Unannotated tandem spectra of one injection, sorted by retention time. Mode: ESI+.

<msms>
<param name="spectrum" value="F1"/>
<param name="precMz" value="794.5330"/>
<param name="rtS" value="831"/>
<Mz>108.083 133.086 176.132 184.072 302.699 388.302 459.074 540.341 578.372 601.165 660.420 664.929 671.235 721.519 732.482 733.183 744.217 746.176 746.472 751.810 754.983 755.219 761.121 765.166 774.854 775.522 775.546 780.767 784.481 787.498 791.188 791.504 791.759 792.034 793.010 794.531</Mz>
<RelativeIntensity>6 5 5 11 5 6 5 7 5 5 5 5 5 5 6 5 5 7 5 6 6 5 5 5 10 6 5 5 5 5 6 5 7 9 5 100</RelativeIntensity>
</msms>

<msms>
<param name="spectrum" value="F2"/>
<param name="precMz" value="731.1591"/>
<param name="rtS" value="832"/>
<Mz>117.086 144.076 184.074 211.112 224.146 359.213 389.250 405.245 406.275 447.296 453.289 467.807 482.317 504.338 562.889 589.569 621.899 680.627 693.438 711.801 718.470 731.158</Mz>
<RelativeIntensity>3 3 6 3 3 3 3 4 3 3 3 4 3 3 4 3 3 3 5 3 3 100</RelativeIntensity>
</msms>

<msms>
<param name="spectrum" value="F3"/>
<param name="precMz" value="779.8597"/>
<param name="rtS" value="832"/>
<Mz>108.086 117.088 146.978 175.129 184.073 331.208 380.235 383.123 433.240 460.294 482.813 511.837 598.500 682.440 696.702 714.964 721.492 721.557 725.234 726.167 728.207 730.012 731.151 731.960 737.497 751.151 760.173 760.499 760.824 761.182 776.194 776.506 776.828 777.533 779.851</Mz>
<RelativeIntensity>5 5 5 8 22 5 5 5 5 5 5 5 5 7 5 5 5 5 5 5 5 5 5 5 5 5 8 9 5 5 6 5 5 13 100</RelativeIntensity>
</msms>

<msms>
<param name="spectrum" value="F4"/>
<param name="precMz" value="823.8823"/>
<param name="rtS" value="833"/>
<Mz>185.202 217.128 271.085 283.170 293.167 297.991 367.215 373.247 416.236 419.242 432.271 446.770 482.319 497.827 527.333 568.351 637.535 648.773 671.406 698.053 745.467 760.496 775.160 777.277 779.515 780.516 780.765 781.029 781.266 789.510 793.805 794.190 800.480 803.856 821.545 823.882</Mz>
<RelativeIntensity>8 8 8 8 8 8 14 10 8 8 10 9 8 9 10 8 8 9 10 10 8 8 10 8 15 15 8 8 9 8 8 12 10 10 14 100</RelativeIntensity>
</msms>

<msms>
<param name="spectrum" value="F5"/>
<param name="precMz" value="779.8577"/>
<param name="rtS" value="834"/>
<Mz>146.979 184.071 209.118 421.233 575.498 584.881 592.394 597.500 607.413 640.412 685.449 714.763 721.483 726.151 733.232 734.001 743.387 744.757 758.489 759.020 760.172 760.500 760.840 761.574 766.759 775.885 776.889 776.993 777.167 777.500 777.748 779.856</Mz>
<RelativeIntensity>4 11 3 4 4 3 3 4 4 3 3 3 6 3 3 4 3 4 3 3 5 6 4 3 4 3 3 4 4 4 3 100</RelativeIntensity>
</msms>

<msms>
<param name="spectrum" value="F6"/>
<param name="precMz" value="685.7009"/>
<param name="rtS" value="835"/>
<Mz>108.081 157.119 317.265 330.187 395.248 446.717 563.354 563.876 610.876 637.601 663.106 663.437 671.218 674.457 674.581 675.719 677.163 681.188 682.126 682.459 682.571 682.683 682.798 683.125 683.457 683.713 683.787 684.143 685.697</Mz>
<RelativeIntensity>5 8 5 5 6 5 7 6 6 6 6 8 5 5 5 6 5 5 44 86 11 8 100 36 36 6 10 9 44</RelativeIntensity>
</msms>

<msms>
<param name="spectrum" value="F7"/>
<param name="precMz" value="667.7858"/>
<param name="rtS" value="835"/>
<Mz>135.003 137.112 166.090 172.106 206.139 317.183 326.786 336.940 343.869 380.240 383.065 389.252 416.268 433.268 438.289 446.286 466.298 467.307 545.377 563.378 566.061 572.834 608.762 621.413 647.423 648.103 648.444 648.769 649.192 650.064 663.949 664.678 667.785</Mz>
<RelativeIntensity>10 7 9 6 6 7 6 6 6 10 7 6 6 7 8 7 8 10 6 6 7 6 6 8 9 10 18 14 6 6 6 6 100</RelativeIntensity>
</msms>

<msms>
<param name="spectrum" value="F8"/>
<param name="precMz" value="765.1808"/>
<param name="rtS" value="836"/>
<Mz>117.091 166.122 184.072 186.127 447.936 487.811 526.821 603.538 625.515 627.536 674.700 691.825 716.120 716.823 722.480 723.472 733.490 744.489 745.508 745.810 745.849 758.938 762.753 763.008 763.519 765.184</Mz>
<RelativeIntensity>10 6 18 6 5 5 5 8 5 6 6 6 5 9 9 9 5 9 10 8 6 5 8 6 8 100</RelativeIntensity>
</msms>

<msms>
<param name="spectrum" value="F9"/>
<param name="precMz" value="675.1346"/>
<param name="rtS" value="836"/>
<Mz>219.162 313.266 342.212 365.113 373.734 375.231 380.249 389.255 402.755 409.261 409.752 409.782 431.280 431.771 432.277 433.271 438.284 438.788 460.304 461.290 467.308 487.319 491.297 518.343 518.856 525.341 546.358 554.375 583.887 658.810 660.707 660.932 672.777</Mz>
<RelativeIntensity>39 38 59 40 45 41 100 47 52 66 34 59 62 46 46 43 40 41 36 35 72 43 40 56 44 46 38 50 37 35 52 61 66</RelativeIntensity>
</msms>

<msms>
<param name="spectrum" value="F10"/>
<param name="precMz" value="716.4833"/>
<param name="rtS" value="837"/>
<Mz>117.089 166.127 367.131 409.265 436.943 438.277 447.303 453.301 454.811 511.321 511.836 521.345 554.370 564.873 577.516 578.526 667.789 674.715 679.472 680.461 694.466 696.684 696.968 697.121 697.478 700.192 710.931 714.454 714.544 716.484</Mz>
<RelativeIntensity>5 3 3 4 3 4 3 3 3 5 3 4 3 3 7 3 3 3 3 3 3 3 3 5 4 3 3 3 3 100</RelativeIntensity>
</msms>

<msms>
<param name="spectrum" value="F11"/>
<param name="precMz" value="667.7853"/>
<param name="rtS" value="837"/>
<Mz>99.089 137.103 138.110 175.127 215.147 273.188 313.188 368.238 389.260 397.246 417.251 438.284 480.546 503.317 542.013 578.368 604.072 605.731 638.174 648.435 649.424 652.932 661.418 662.505 663.931 664.184 664.426 664.616 667.786</Mz>
<RelativeIntensity>3 3 3 4 3 3 3 3 4 3 3 4 3 6 3 3 3 3 3 3 3 3 3 3 3 3 3 3 100</RelativeIntensity>
</msms>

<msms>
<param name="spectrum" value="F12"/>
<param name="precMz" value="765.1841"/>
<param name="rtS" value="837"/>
<Mz>108.083 137.104 158.100 166.125 175.131 184.072 361.219 365.116 381.240 388.738 456.268 482.306 495.317 497.325 561.350 589.878 604.395 626.506 657.457 662.760 722.208 723.498 731.949 733.469 745.823 748.255 749.253 750.534 761.881 762.731 763.549 765.182</Mz>
<RelativeIntensity>4 4 4 5 5 7 4 5 3 4 3 4 4 4 4 4 4 4 4 3 8 4 4 3 10 4 4 4 4 3 4 100</RelativeIntensity>
</msms>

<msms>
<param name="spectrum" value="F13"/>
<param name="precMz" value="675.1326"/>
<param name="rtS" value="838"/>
<Mz>117.090 175.133 179.115 226.953 233.179 313.200 345.210 365.118 372.735 373.241 389.254 402.763 408.257 409.269 426.761 429.279 430.275 431.278 431.779 438.786 447.283 453.284 460.307 461.286 466.283 489.322 489.831 491.303 491.314 496.325 518.356 525.832 547.346 612.921 671.444 672.100</Mz>
<RelativeIntensity>40 33 63 52 35 37 47 41 45 63 38 43 40 52 32 38 44 64 75 86 66 35 100 32 39 80 44 42 36 32 42 50 42 33 35 34</RelativeIntensity>
</msms>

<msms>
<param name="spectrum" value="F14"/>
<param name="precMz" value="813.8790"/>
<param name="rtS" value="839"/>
<Mz>115.073 132.078 144.077 157.119 158.960 184.074 186.125 239.135 256.996 403.912 491.303 496.348 505.304 625.248 628.549 638.430 649.932 674.462 702.930 718.759 732.984 744.978 750.834 769.487 769.779 794.206 794.550 794.874 795.202 796.201 808.536 809.910 810.218 810.546 811.481 813.879</Mz>
<RelativeIntensity>6 5 5 5 4 6 5 6 5 5 6 6 5 4 6 5 5 5 6 5 6 5 4 15 5 7 10 12 8 5 5 7 5 4 6 100</RelativeIntensity>
</msms>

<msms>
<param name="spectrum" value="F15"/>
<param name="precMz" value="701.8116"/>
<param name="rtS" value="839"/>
<Mz>117.090 137.099 179.111 197.113 218.024 233.175 323.230 334.851 365.107 376.232 388.230 389.256 402.245 460.290 461.303 513.812 638.475 647.787 648.096 648.760 652.532 660.421 664.775 682.447 682.794 685.445 685.697 686.434 690.444 690.842 698.642 699.126 699.960 700.063 700.203 701.812</Mz>
<RelativeIntensity>17 11 10 10 10 11 10 10 20 10 13 12 10 12 17 11 12 12 11 15 10 11 10 22 18 18 30 10 10 10 10 10 29 10 22 100</RelativeIntensity>
</msms>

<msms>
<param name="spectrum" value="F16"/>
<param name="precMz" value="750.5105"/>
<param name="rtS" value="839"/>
<Mz>186.121 209.121 215.162 233.168 272.141 374.224 387.234 396.253 440.750 447.282 548.346 556.345 564.377 607.412 645.748 657.412 664.698 682.470 707.952 710.937 730.828 731.174 731.825 733.748 734.563 734.655 746.152 747.178 747.477 747.732 747.997 748.237 748.274 748.481 748.758 750.511</Mz>
<RelativeIntensity>12 6 7 8 6 8 6 6 6 8 6 6 6 7 6 6 8 7 6 6 10 14 6 7 7 7 6 10 6 10 13 6 6 13 10 100</RelativeIntensity>
</msms>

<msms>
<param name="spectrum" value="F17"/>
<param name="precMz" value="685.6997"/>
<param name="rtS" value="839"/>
<Mz>175.133 203.101 381.229 438.784 481.389 482.299 512.886 606.381 664.190 667.454 667.797 680.440 682.125 682.259 682.347 682.458 682.674 682.797 683.128 683.459 683.554 683.938 685.695</Mz>
<RelativeIntensity>4 3 4 3 4 3 3 3 4 3 6 4 19 4 4 56 6 100 25 17 3 4 24</RelativeIntensity>
</msms>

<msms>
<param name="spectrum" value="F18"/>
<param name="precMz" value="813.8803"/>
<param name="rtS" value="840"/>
<Mz>117.092 166.133 175.133 184.074 248.824 344.213 371.233 461.287 462.988 482.319 483.802 491.296 541.832 563.886 606.447 669.257 687.464 701.465 711.537 717.164 729.975 744.245 760.941 765.521 765.851 766.457 784.870 789.796 791.833 794.536 798.854 809.487 810.048 813.879</Mz>
<RelativeIntensity>8 5 8 9 4 6 4 5 7 5 5 5 4 5 4 5 4 5 5 5 4 5 5 7 5 4 5 4 4 9 5 5 5 100</RelativeIntensity>
</msms>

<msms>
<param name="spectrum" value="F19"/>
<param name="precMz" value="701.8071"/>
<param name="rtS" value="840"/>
<Mz>108.082 157.124 175.131 319.851 365.103 366.251 380.246 401.262 403.251 438.801 448.320 464.729 492.712 511.346 518.843 547.873 637.468 660.682 670.339 677.991 682.461 682.782 685.695 686.438 694.435 698.477 699.965 700.207 701.807</Mz>
<RelativeIntensity>12 6 8 5 7 7 5 5 5 5 5 5 5 6 5 7 7 6 8 7 14 6 6 6 5 9 21 24 100</RelativeIntensity>
</msms>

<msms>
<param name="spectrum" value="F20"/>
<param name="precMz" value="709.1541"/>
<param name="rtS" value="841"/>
<Mz>117.091 186.134 219.154 233.169 313.198 362.224 366.225 379.234 380.254 389.258 395.245 395.753 409.264 419.251 424.276 424.777 433.279 438.283 445.278 447.287 453.290 467.310 467.814 478.300 482.311 482.795 489.332 496.327 505.326 540.857 632.926 676.247 685.945 706.810 707.328 707.466</Mz>
<RelativeIntensity>43 37 38 43 42 41 89 40 49 44 100 53 54 67 68 57 42 66 40 39 85 46 81 40 59 42 42 61 37 46 45 39 43 40 40 39</RelativeIntensity>
</msms>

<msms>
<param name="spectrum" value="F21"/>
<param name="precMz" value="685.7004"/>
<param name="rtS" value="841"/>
<Mz>211.161 239.806 380.755 397.220 460.696 477.297 499.988 504.989 506.385 518.332 563.371 591.726 605.913 653.183 662.110 663.437 663.688 667.453 667.774 681.661 681.832 682.130 682.459 682.792 683.042 683.127 683.460 683.575 683.799 684.123 685.705</Mz>
<RelativeIntensity>7 7 8 7 7 7 8 8 8 7 8 8 7 8 7 8 11 15 9 7 7 77 98 100 7 38 28 8 13 12 50</RelativeIntensity>
</msms>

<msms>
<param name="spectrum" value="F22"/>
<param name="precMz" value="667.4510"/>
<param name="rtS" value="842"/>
<Mz>115.076 137.101 233.175 378.239 380.248 389.252 438.293 439.285 447.288 467.797 473.791 496.332 505.337 612.897 621.418 623.081 625.042 663.681 663.946 664.106 664.431 665.488 667.451</Mz>
<RelativeIntensity>2 1 1 1 1 1 2 1 1 1 1 1 1 1 1 1 1 1 3 1 1 1 100</RelativeIntensity>
</msms>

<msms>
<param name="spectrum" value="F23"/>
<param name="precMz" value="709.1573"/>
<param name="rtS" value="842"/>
<Mz>133.983 177.111 234.142 328.205 366.229 380.248 395.760 409.259 424.267 438.281 452.785 453.287 453.792 467.811 482.312 482.824 496.815 535.350 540.358 540.860 569.862 575.509 651.415 654.420 663.462 663.688 667.414 667.777 685.699 696.683 706.026</Mz>
<RelativeIntensity>40 39 39 75 49 77 65 65 47 47 38 77 56 55 40 53 36 52 100 44 37 39 44 41 47 38 49 36 51 42 41</RelativeIntensity>
</msms>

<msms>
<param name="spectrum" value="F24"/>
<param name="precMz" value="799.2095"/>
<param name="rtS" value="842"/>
<Mz>166.089 175.131 233.172 344.224 381.237 395.255 417.752 432.942 442.925 453.285 598.385 667.418 702.920 705.429 721.974 745.483 746.864 750.870 758.773 758.993 759.267 759.503 764.689 771.474 779.533 779.849 780.192 780.989 781.517 784.313 788.968 795.520 795.862 796.521 796.819 799.206</Mz>
<RelativeIntensity>6 5 5 5 5 6 5 6 6 5 5 5 5 5 5 5 5 5 5 5 5 6 6 6 10 10 8 5 5 5 5 9 7 6 6 100</RelativeIntensity>
</msms>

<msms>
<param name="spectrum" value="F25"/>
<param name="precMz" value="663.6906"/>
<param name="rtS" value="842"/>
<Mz>117.088 157.099 175.132 255.153 313.188 331.200 346.187 351.211 351.727 371.233 388.243 389.252 409.267 409.764 438.287 438.782 445.264 447.290 458.305 466.799 467.308 467.808 468.305 496.326 496.839 503.299 505.332 525.341 563.369 647.205 660.448 663.694</Mz>
<RelativeIntensity>25 17 16 15 16 19 14 19 17 19 14 23 36 23 15 32 16 23 17 16 64 41 25 18 15 19 27 32 15 14 17 100</RelativeIntensity>
</msms>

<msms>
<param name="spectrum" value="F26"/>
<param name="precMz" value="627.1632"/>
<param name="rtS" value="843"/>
<Mz>132.101 162.901 194.018 201.119 216.135 240.161 247.091 383.163 387.221 389.720 394.249 414.958 474.653 476.333 507.344 517.820 533.348 548.841 598.450 609.042 613.406 616.165 623.528 624.031 624.418 625.027 625.460 627.162</Mz>
<RelativeIntensity>21 18 18 34 19 18 18 20 19 24 20 17 18 22 21 18 21 18 18 22 19 21 17 34 21 26 17 100</RelativeIntensity>
</msms>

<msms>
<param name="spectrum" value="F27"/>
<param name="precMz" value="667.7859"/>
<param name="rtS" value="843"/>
<Mz>175.134 365.112 380.252 389.249 409.268 438.285 447.298 467.823 496.333 525.341 570.222 616.931 621.424 652.686 664.197 664.441 667.787</Mz>
<RelativeIntensity>2 2 2 2 2 2 1 2 2 2 1 1 1 2 2 2 100</RelativeIntensity>
</msms>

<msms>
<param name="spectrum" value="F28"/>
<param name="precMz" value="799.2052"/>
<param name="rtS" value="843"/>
<Mz>133.098 184.072 247.836 363.248 388.236 408.239 438.306 447.776 493.326 512.345 518.332 518.363 547.373 678.194 701.794 711.473 716.469 725.283 745.502 758.778 759.008 759.503 763.193 779.535 780.514 780.862 781.025 781.246 788.476 793.586 795.522 795.766 796.004 796.510 796.555 799.203</Mz>
<RelativeIntensity>4 5 3 5 3 4 4 3 4 3 3 4 3 4 4 3 3 4 6 4 4 6 4 9 3 4 4 4 3 3 6 4 4 3 3 100</RelativeIntensity>
</msms>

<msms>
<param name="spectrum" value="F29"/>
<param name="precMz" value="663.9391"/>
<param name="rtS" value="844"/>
<Mz>175.130 186.122 233.174 234.175 313.192 380.241 389.249 400.246 409.264 409.770 439.278 447.289 448.294 467.312 467.803 495.314 496.330 496.832 525.342 525.853 603.421 663.934</Mz>
<RelativeIntensity>18 22 20 16 28 43 16 21 17 18 14 28 14 15 24 16 24 27 26 16 15 100</RelativeIntensity>
</msms>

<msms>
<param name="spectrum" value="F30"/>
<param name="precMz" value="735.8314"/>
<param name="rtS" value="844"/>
<Mz>137.108 158.965 175.130 184.073 189.101 197.222 230.145 254.136 367.215 438.284 504.846 539.675 545.357 579.375 611.618 628.916 699.936 700.705 701.238 707.132 716.156 716.825 724.474 732.147 732.511 732.972 733.241 733.481 733.730 733.980 735.834</Mz>
<RelativeIntensity>12 11 11 11 7 8 7 7 7 8 7 8 7 10 7 7 7 7 11 8 28 10 8 9 10 7 27 10 17 8 100</RelativeIntensity>
</msms>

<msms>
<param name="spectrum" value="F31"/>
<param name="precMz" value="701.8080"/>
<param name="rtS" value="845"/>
<Mz>157.123 244.165 313.200 365.111 379.225 431.288 431.787 504.324 637.477 676.262 681.681 682.146 682.794 683.111 685.441 699.698 699.807 699.959 700.101 700.214 701.810</Mz>
<RelativeIntensity>2 3 2 3 2 2 2 3 3 2 2 2 2 2 2 3 4 12 3 15 100</RelativeIntensity>
</msms>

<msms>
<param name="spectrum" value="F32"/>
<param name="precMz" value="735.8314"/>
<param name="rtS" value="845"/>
<Mz>108.090 117.094 146.091 157.127 191.126 425.274 433.263 447.284 481.323 496.339 518.336 520.069 602.898 660.124 679.474 682.455 686.819 699.957 700.449 716.144 716.474 717.140 718.737 721.976 728.163 728.663 732.526 732.981 733.231 733.477 733.749 733.993 734.232 735.830</Mz>
<RelativeIntensity>4 9 4 7 6 5 5 6 4 7 7 4 4 4 5 6 6 6 4 9 9 6 5 5 5 5 4 11 7 12 7 5 8 100</RelativeIntensity>
</msms>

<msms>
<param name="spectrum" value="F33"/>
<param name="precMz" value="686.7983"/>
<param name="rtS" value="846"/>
<Mz>108.083 110.917 117.087 175.139 200.958 215.139 345.208 361.884 372.893 467.328 486.674 487.324 491.305 505.340 667.446 667.458 667.580 667.783 668.113 683.794 684.452 686.798</Mz>
<RelativeIntensity>5 5 7 5 6 9 5 5 6 5 5 7 9 11 8 11 5 9 7 6 5 100</RelativeIntensity>
</msms>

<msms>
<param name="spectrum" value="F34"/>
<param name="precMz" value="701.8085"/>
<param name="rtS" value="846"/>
<Mz>117.092 186.124 255.154 365.105 424.277 437.297 460.291 460.797 489.332 496.339 496.824 637.474 648.084 665.441 685.704 696.529 699.377 699.958 700.208 701.808</Mz>
<RelativeIntensity>2 2 2 2 2 2 3 2 2 2 2 2 3 2 2 2 3 4 15 100</RelativeIntensity>
</msms>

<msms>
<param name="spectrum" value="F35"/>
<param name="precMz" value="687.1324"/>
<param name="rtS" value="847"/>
<Mz>117.093 166.130 233.178 247.836 313.202 365.096 433.271 439.289 467.313 532.839 554.384 621.417 667.449 667.796 668.104 679.465 683.449 683.839 685.453 687.131</Mz>
<RelativeIntensity>4 4 3 3 3 4 4 3 5 3 4 4 11 9 5 4 4 3 4 100</RelativeIntensity>
</msms>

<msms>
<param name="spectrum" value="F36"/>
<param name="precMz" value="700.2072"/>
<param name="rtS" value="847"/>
<Mz>117.093 175.131 365.094 375.244 431.274 438.283 447.299 489.317 496.327 496.830 547.357 621.411 695.773 696.462 696.727 696.817 698.126 700.211</Mz>
<RelativeIntensity>14 11 23 14 17 11 13 12 12 13 15 12 10 18 15 11 12 100</RelativeIntensity>
</msms>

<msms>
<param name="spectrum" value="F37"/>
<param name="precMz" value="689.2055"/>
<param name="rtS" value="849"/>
<Mz>175.127 476.819 504.322 563.375 599.390 637.646 667.450 667.780 668.121 685.676 685.999 686.125 686.207 686.268 686.460 686.798 686.901 686.940 687.030 687.135 687.346 687.468 687.636 689.200</Mz>
<RelativeIntensity>2 2 3 4 3 2 6 5 3 2 3 3 4 2 5 73 2 3 2 100 2 69 3 17</RelativeIntensity>
</msms>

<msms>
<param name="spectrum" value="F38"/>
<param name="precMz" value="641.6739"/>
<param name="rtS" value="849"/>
<Mz>117.092 151.083 157.106 185.121 186.122 253.197 260.948 269.046 328.226 332.005 381.707 402.086 409.773 430.267 464.973 496.832 505.356 548.370 583.380 621.904 623.473 626.379 626.678 638.176 638.431 638.606 639.401 641.674</Mz>
<RelativeIntensity>8 9 9 8 9 9 8 9 8 9 9 10 8 8 13 8 8 9 8 10 8 9 9 8 9 10 8 100</RelativeIntensity>
</msms>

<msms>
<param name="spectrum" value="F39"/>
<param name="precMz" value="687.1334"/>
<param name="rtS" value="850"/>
<Mz>108.086 273.181 323.202 331.200 342.725 380.232 389.251 409.259 409.775 434.276 438.288 438.785 467.318 496.312 496.827 497.320 505.326 506.341 554.878 647.170 652.929 667.451 667.791 679.463 683.438 684.427 685.246 687.133</Mz>
<RelativeIntensity>1 1 2 2 2 2 3 2 2 1 1 2 2 2 2 2 2 1 2 1 2 2 2 1 2 1 2 100</RelativeIntensity>
</msms>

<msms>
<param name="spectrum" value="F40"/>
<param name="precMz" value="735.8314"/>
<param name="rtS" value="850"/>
<Mz>175.132 380.746 395.249 438.280 453.785 465.965 505.320 569.370 569.885 621.412 673.409 679.473 686.782 687.142 711.460 714.964 722.488 733.244 735.831</Mz>
<RelativeIntensity>3 2 2 2 3 2 2 3 2 2 2 3 3 2 2 2 2 2 100</RelativeIntensity>
</msms>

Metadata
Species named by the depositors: Mus musculus
Instrument: maXis
Study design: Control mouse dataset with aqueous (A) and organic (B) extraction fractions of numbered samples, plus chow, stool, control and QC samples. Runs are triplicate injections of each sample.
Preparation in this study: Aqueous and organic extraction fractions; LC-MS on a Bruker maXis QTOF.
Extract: aqueous
Material: chow diet
Title: Mouse dataset
Accession: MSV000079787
